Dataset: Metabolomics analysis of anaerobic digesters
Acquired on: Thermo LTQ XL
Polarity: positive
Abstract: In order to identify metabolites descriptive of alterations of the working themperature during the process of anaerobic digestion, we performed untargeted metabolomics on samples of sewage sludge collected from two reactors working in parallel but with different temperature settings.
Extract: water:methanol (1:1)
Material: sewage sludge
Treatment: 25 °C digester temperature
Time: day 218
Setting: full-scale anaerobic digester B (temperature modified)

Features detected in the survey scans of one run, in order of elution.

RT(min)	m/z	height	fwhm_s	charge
7.84	202.179	1.6e4	13	-
7.84	164.140	1.1e4	19	-
7.86	79.989	4.2e5	13	-
7.86	165.109	1.5e5	4	-
7.86	232.190	1.4e4	23	-
7.86	281.116	1.0e4	12	-
7.86	151.096	8.4e3	24	-
7.89	146.099	1.5e4	8	-
7.89	389.713	9.0e3	7	-
7.89	391.284	7.6e3	23	-
7.90	265.154	2.7e4	8	-
7.90	160.108	1.9e4	5	-
7.90	117.113	1.9e4	16	-
7.90	325.073	1.6e4	25	-
7.90	459.349	8.6e3	10	-
7.90	345.257	7.8e3	13	-
7.92	463.302	1.6e4	39	-
7.92	189.032	8.7e3	19	-
7.95	165.109	1.6e5	5	-
7.95	300.289	5.5e4	5	-
7.95	114.091	1.6e4	5	-
7.95	268.098	1.6e4	17	-
7.95	158.996	1.5e4	20	-
7.95	411.321	1.2e4	25	-
7.95	50.703	7.4e3	5	-
7.96	192.141	3.6e4	13	-
7.96	178.125	1.6e4	24	-
7.96	56.049	7.4e3	21	-
7.98	287.116	1.1e5	12	1
7.98	295.165	2.9e4	17	-
7.98	146.980	1.3e4	9	-
7.98	146.094	1.0e4	12	-
7.98	101.074	8.4e3	13	-
7.98	167.110	7.5e3	9	-
7.99	102.074	3.6e4	31	-
7.99	401.261	1.7e4	10	-
7.99	326.066	1.2e4	18	-
7.99	523.302	1.1e4	29	-
7.99	358.367	1.0e4	18	-
8.01	60.044	4.0e5	13	-
8.01	178.122	2.5e4	9	-
8.01	411.726	1.1e4	6	-
8.01	301.293	7.9e3	9	-
8.02	180.138	5.6e4	6	-
8.02	81.987	2.5e4	6	-
8.02	114.091	1.4e4	33	-
8.02	171.068	8.4e3	15	-
8.02	500.379	7.7e3	10	-
8.04	102.068	8.5e3	10	-
8.04	146.153	7.5e3	5	-
8.05	464.333	1.6e4	14	-
8.05	286.106	1.6e4	12	-
8.05	142.086	1.1e4	27	-
8.05	275.277	9.5e3	20	-
8.05	491.298	9.1e3	13	-
8.05	382.028	7.8e3	14	-
8.07	453.343	2.2e5	6	2
8.07	472.316	1.7e5	8	2
8.07	304.248	8.6e3	14	-
8.07	225.134	8.3e3	20	-
8.08	245.186	4.2e5	13	1
8.08	263.142	3.7e4	14	-
8.08	483.312	2.7e4	7	2
8.08	475.327	1.5e4	7	-
8.08	267.133	1.4e4	7	-
8.08	104.992	1.3e4	23	-
8.08	123.088	1.3e4	7	-
8.08	138.091	1.2e4	5	-
8.10	464.336	9.5e3	8	-
8.11	286.119	2.9e4	9	-
8.11	120.966	2.2e4	8	-
8.11	109.075	1.6e4	9	-
8.11	286.108	1.5e4	11	-
8.11	158.997	9.7e3	6	-
8.11	107.055	7.4e3	8	-
8.13	475.324	1.8e4	10	2
8.13	334.273	9.4e3	16	-
8.13	415.290	7.8e3	25	-
8.13	69.044	7.6e3	14	-
8.14	423.274	1.7e4	16	-
8.14	100.112	1.1e4	23	-
8.14	366.202	1.1e4	17	-
8.17	146.094	1.2e4	5	-
8.19	60.044	3.5e5	10	-
8.19	114.091	1.2e4	14	-
8.20	109.076	2.3e4	13	-
8.20	281.149	7.9e3	9	-
8.22	79.989	4.3e5	14	-
8.22	391.284	1.2e4	21	-
8.22	398.002	9.5e3	9	-
8.22	97.076	7.4e3	23	-
8.23	202.180	3.1e4	15	-
8.23	316.223	3.1e4	12	-
8.23	200.139	2.9e4	28	-
8.23	376.321	1.0e4	7	-
8.23	199.180	8.4e3	33	-
8.26	268.098	2.0e4	17	-
8.28	237.123	2.9e4	11	-
8.28	268.103	1.8e4	61	-
8.28	445.287	1.4e4	14	-
8.28	288.117	9.9e3	14	-
8.28	458.296	8.1e3	5	-
8.29	350.068	4.7e4	24	-
8.29	253.085	1.6e4	49	-
8.29	346.233	1.6e4	27	-
8.29	350.207	1.0e4	14	-
8.29	254.157	9.9e3	10	-
8.31	165.109	2.0e5	17	1
8.31	118.086	6.7e4	14	-
8.31	104.992	1.6e4	12	-
8.31	111.091	9.8e3	20	-
8.31	293.127	9.0e3	7	-
8.31	717.467	7.9e3	6	-
8.32	95.060	1.1e4	51	-
8.32	449.216	9.2e3	20	-
8.34	60.044	3.8e5	14	-
8.34	117.113	2.5e4	14	-
8.34	330.238	2.1e4	15	-
8.34	281.189	7.4e3	8	-
8.37	467.301	1.6e4	9	-
8.37	325.072	1.5e4	29	-
8.37	128.081	1.3e4	6	-
8.37	326.066	1.3e4	11	-
8.37	286.122	1.3e4	16	-
8.37	81.044	1.1e4	56	-
8.37	286.128	8.9e3	7	-
8.37	649.413	8.0e3	5	-
8.37	267.171	7.5e3	14	-
8.38	286.106	1.9e4	7	-
8.38	268.102	1.8e4	16	-
8.38	435.250	1.2e4	14	-
8.38	335.038	1.1e4	16	-
8.38	309.098	7.6e3	11	-
8.40	64.015	2.6e5	13	-
8.40	333.042	7.9e4	27	-
8.40	266.157	1.6e4	44	-
8.40	685.486	1.4e4	10	-
8.40	455.349	1.1e4	6	-
8.40	401.275	9.0e3	23	-
8.40	242.087	8.9e3	19	-
8.40	146.980	7.8e3	10	-
8.40	345.168	7.5e3	7	-
8.40	297.990	7.5e3	12	-
8.41	231.170	2.9e5	13	1
8.41	205.097	5.0e4	8	-
8.41	192.141	4.5e4	30	-
8.41	178.125	2.0e4	15	-
8.41	370.998	1.5e4	25	-
8.41	267.133	8.9e3	8	-
8.41	431.273	7.8e3	4	-
8.43	188.070	1.2e4	7	-
8.43	61.047	7.8e3	17	-
8.44	81.987	2.1e4	26	-
8.44	109.076	1.8e4	15	-
8.46	118.086	6.3e4	33	-
8.46	146.094	1.4e4	31	-
8.46	489.314	1.3e4	10	-
8.46	165.115	9.0e3	54	-
8.46	275.277	8.6e3	5	-
8.47	107.055	1.1e4	13	-
8.47	254.157	9.0e3	16	-
8.47	87.091	7.4e3	11	-
8.49	359.233	1.2e4	11	-
8.49	150.094	9.3e3	33	-
8.49	97.076	8.9e3	22	-
8.50	165.109	1.7e5	10	-
8.50	164.079	9.7e3	7	-
8.50	114.091	7.7e3	6	-
8.50	398.002	7.7e3	10	-
8.52	507.328	9.4e3	26	-
8.53	249.126	1.3e4	11	-
8.53	286.099	8.3e3	7	-
8.53	314.280	8.2e3	6	-
8.53	263.178	7.7e3	31	-
8.53	330.041	7.5e3	4	-
8.55	166.086	4.2e5	9	1
8.55	64.015	2.7e5	12	-
8.55	235.074	4.2e4	67	-
8.55	81.987	2.4e4	27	-
8.55	109.076	1.7e4	8	-
8.55	83.060	8.2e3	4	-
8.55	737.566	7.4e3	12	-
8.58	120.080	1.4e4	8	-
8.58	79.029	8.0e3	7	-
8.59	82.970	8.3e3	83	-
8.61	229.154	1.4e4	21	-
8.61	348.289	1.3e4	12	-
8.61	326.067	1.3e4	23	-
8.61	511.327	1.2e4	16	-
8.61	458.350	1.1e4	13	-
8.61	59.066	8.1e3	42	-
8.62	200.023	3.7e5	32	-
8.62	325.073	1.9e4	19	-
8.62	178.125	1.8e4	6	-
8.62	479.279	9.4e3	7	-
8.62	124.087	8.8e3	17	-
8.64	60.044	3.3e5	5	-
8.64	165.109	1.1e5	4	-
8.64	302.207	3.8e4	16	-
8.64	384.082	1.3e4	6	-
8.64	143.048	1.1e4	10	-
8.64	98.975	1.1e4	17	-
8.64	336.192	1.0e4	13	-
8.64	155.154	7.5e3	6	-
8.64	158.153	7.4e3	6	-
8.67	223.107	1.7e4	9	-
8.67	286.122	1.7e4	43	-
8.67	96.921	8.9e3	22	-
8.67	273.030	8.6e3	6	-
8.68	73.076	1.1e4	9	-
8.68	107.055	1.1e4	22	-
8.68	146.980	8.4e3	21	-
8.70	316.223	3.1e4	17	-
8.70	253.118	1.2e4	8	-
8.70	533.339	1.1e4	8	-
8.73	126.021	3.7e4	26	-
8.73	330.042	1.4e4	31	-
8.73	130.097	1.3e4	10	-
8.73	289.113	1.2e4	20	-
8.73	499.383	1.2e4	6	-
8.73	286.098	1.1e4	6	-
8.73	207.159	9.5e3	24	-
8.73	222.005	8.3e3	8	-
8.74	165.109	9.6e4	6	-
8.76	104.992	1.6e4	7	-
8.77	60.044	3.4e5	8	-
8.77	332.218	2.5e4	21	-
8.77	737.566	1.6e4	5	-
8.77	153.032	1.5e4	26	-
8.77	143.048	1.0e4	27	-
8.79	64.015	3.1e5	13	-
8.79	124.094	2.8e4	8	-
8.79	325.071	1.7e4	5	-
8.79	567.328	8.5e3	8	-
8.79	499.374	8.3e3	14	-
8.80	86.096	3.8e4	4	-
8.82	74.096	9.6e4	77	-
8.82	114.091	1.2e4	13	-
8.83	112.896	1.7e4	7	-
8.85	165.109	9.7e4	23	-
8.85	187.036	1.2e4	15	-
8.85	387.260	8.1e3	13	-
8.86	217.154	6.3e4	8	-
8.86	60.055	2.4e4	6	-
8.86	325.071	1.7e4	12	-
8.86	345.212	8.8e3	11	-
8.88	164.107	3.6e4	15	-
8.88	182.031	1.2e4	6	-
8.88	286.099	9.9e3	12	-
8.88	204.995	9.7e3	48	-
8.88	98.975	9.4e3	4	-
8.91	318.202	1.6e4	21	-
8.91	523.303	9.7e3	6	-
8.91	382.028	7.9e3	8	-
8.92	118.086	3.6e4	5	-
8.92	124.086	8.1e3	12	-
8.94	64.015	2.9e5	5	-
8.94	253.118	1.1e4	13	-
8.94	199.180	1.0e4	46	-
8.95	237.123	1.8e4	9	-
8.95	164.116	1.4e4	18	-
8.95	373.244	1.3e4	16	-
8.97	140.001	1.8e5	45	-
8.98	64.015	3.1e5	6	-
8.98	280.129	8.3e3	16	-
8.98	269.101	7.9e3	14	-
9.00	215.139	1.1e4	15	-
9.00	105.042	9.1e3	8	-
9.01	289.112	1.1e4	29	-
9.01	403.254	1.0e4	14	-
9.01	60.349	9.3e3	63	-
9.03	104.992	2.4e4	21	-
9.03	242.087	9.0e3	15	-
9.04	114.091	1.4e4	22	-
9.04	288.117	1.3e4	51	-
9.04	163.968	1.3e4	47	-
9.07	164.107	4.8e4	6	-
9.07	164.113	3.4e4	10	-
9.07	288.191	2.2e4	8	-
9.07	132.104	1.5e4	5	-
9.09	117.113	9.9e4	15	-
9.09	233.149	9.5e4	11	-
9.09	153.090	5.6e4	26	-
9.09	268.096	2.4e4	17	-
9.09	98.975	1.3e4	8	-
9.09	60.057	1.2e4	17	-
9.09	124.087	1.1e4	14	-
9.09	138.938	1.0e4	27	-
9.09	391.284	1.0e4	39	-
9.09	187.036	9.9e3	9	-
9.10	499.373	1.3e4	10	-
9.10	309.098	1.2e4	31	-
9.10	129.102	1.1e4	43	-
9.12	112.896	1.8e4	5	-
9.13	81.987	3.7e4	10	-
9.13	392.315	1.0e4	9	-
9.15	268.099	1.4e4	10	-
9.16	60.044	3.4e5	7	-
9.16	182.031	1.4e4	31	-
9.16	254.156	1.2e4	10	-
9.16	177.142	1.1e4	8	-
9.16	96.921	1.0e4	32	-
9.16	222.152	9.0e3	5	-
9.16	221.095	7.5e3	4	-
9.18	199.039	3.7e4	39	-
9.18	124.095	8.4e3	9	-
9.18	373.244	8.3e3	9	-
9.21	182.081	6.9e4	13	1
9.21	59.061	3.2e4	6	-
9.22	222.005	1.7e4	24	-
9.22	155.087	1.5e4	22	-
9.22	77.071	8.5e3	21	-
9.22	456.351	7.6e3	14	-
9.24	60.044	3.2e5	6	-
9.24	398.002	1.2e4	35	-
9.24	319.136	1.1e4	18	-
9.24	179.035	8.8e3	20	-
9.24	256.939	8.1e3	10	-
9.25	140.001	1.8e5	4	-
9.27	455.347	2.2e4	55	-
9.27	345.170	1.2e4	12	-
9.28	117.113	6.5e4	9	-
9.30	203.139	1.7e5	9	1
9.30	150.058	6.4e4	11	-
9.30	223.107	1.0e4	12	-
9.30	206.046	9.4e3	23	-
9.31	286.106	2.7e4	31	-
9.31	240.999	1.5e4	46	-
9.31	207.159	1.1e4	29	-
9.31	269.098	9.4e3	11	-
9.31	229.154	7.8e3	15	-
9.33	60.044	3.2e5	8	-
9.33	112.895	2.1e4	30	-
9.33	98.975	1.3e4	22	-
9.33	502.373	1.3e4	10	-
9.33	345.213	1.2e4	20	-
9.33	241.049	1.2e4	26	-
9.33	183.047	8.8e3	22	-
9.33	200.019	8.4e3	16	-
9.33	193.143	8.1e3	8	-
9.34	64.015	3.6e5	9	-
9.34	165.109	7.7e4	10	-
9.34	164.106	2.9e4	12	-
9.34	359.228	1.9e4	19	-
9.34	146.094	1.5e4	7	-
9.34	335.110	1.0e4	19	-
9.36	140.001	2.4e5	36	-
9.36	170.128	1.1e5	15	1
9.36	286.107	3.3e4	22	-
9.36	104.992	3.1e4	18	-
9.36	348.052	1.2e4	25	-
9.36	324.061	8.8e3	9	-
9.36	114.893	7.8e3	11	-
9.39	86.096	1.6e4	22	-
9.42	179.048	4.7e4	20	-
9.42	81.988	4.3e4	8	-
9.42	363.162	1.0e4	18	-
9.42	382.028	9.2e3	25	-
9.43	60.044	3.2e5	5	-
9.43	164.103	1.6e4	11	-
9.43	379.136	1.5e4	7	-
9.43	286.097	1.2e4	26	-
9.45	330.042	1.8e4	25	-
9.45	246.144	1.2e4	13	-
9.45	354.941	1.2e4	34	-
9.45	237.090	9.1e3	20	-
9.45	304.186	8.8e3	13	-
9.46	316.985	1.7e4	34	-
9.46	567.327	1.1e4	19	-
9.46	122.964	9.9e3	30	-
9.46	200.026	8.4e3	13	-
9.46	286.254	8.0e3	8	-
9.46	193.144	7.9e3	5	-
9.48	181.028	1.7e5	113	-
9.48	138.938	2.2e4	43	-
9.48	304.063	2.2e4	13	-
9.48	96.921	1.5e4	43	-
9.48	223.074	1.2e4	22	-
9.49	286.120	3.4e4	28	-
9.49	320.181	9.6e3	12	-
9.49	144.982	8.2e3	11	-
9.52	411.321	9.6e3	15	-
9.54	165.109	1.1e5	12	-
9.54	158.996	8.0e4	43	-
9.54	204.141	2.3e4	62	-
9.54	83.060	8.2e3	13	-
9.55	123.091	2.0e5	14	-
9.55	104.992	3.4e4	30	-
9.55	189.123	2.8e4	14	-
9.55	294.929	1.9e4	11	-
9.55	112.895	1.7e4	20	-
9.55	105.042	1.2e4	29	-
9.55	362.025	1.0e4	19	-
9.55	151.096	9.5e3	24	-
9.57	170.128	8.3e4	12	-
9.57	219.133	6.3e4	17	-
9.57	287.036	5.4e4	14	-
9.57	309.098	2.2e4	6	-
9.57	256.964	1.4e4	34	-
9.57	382.028	1.2e4	13	-
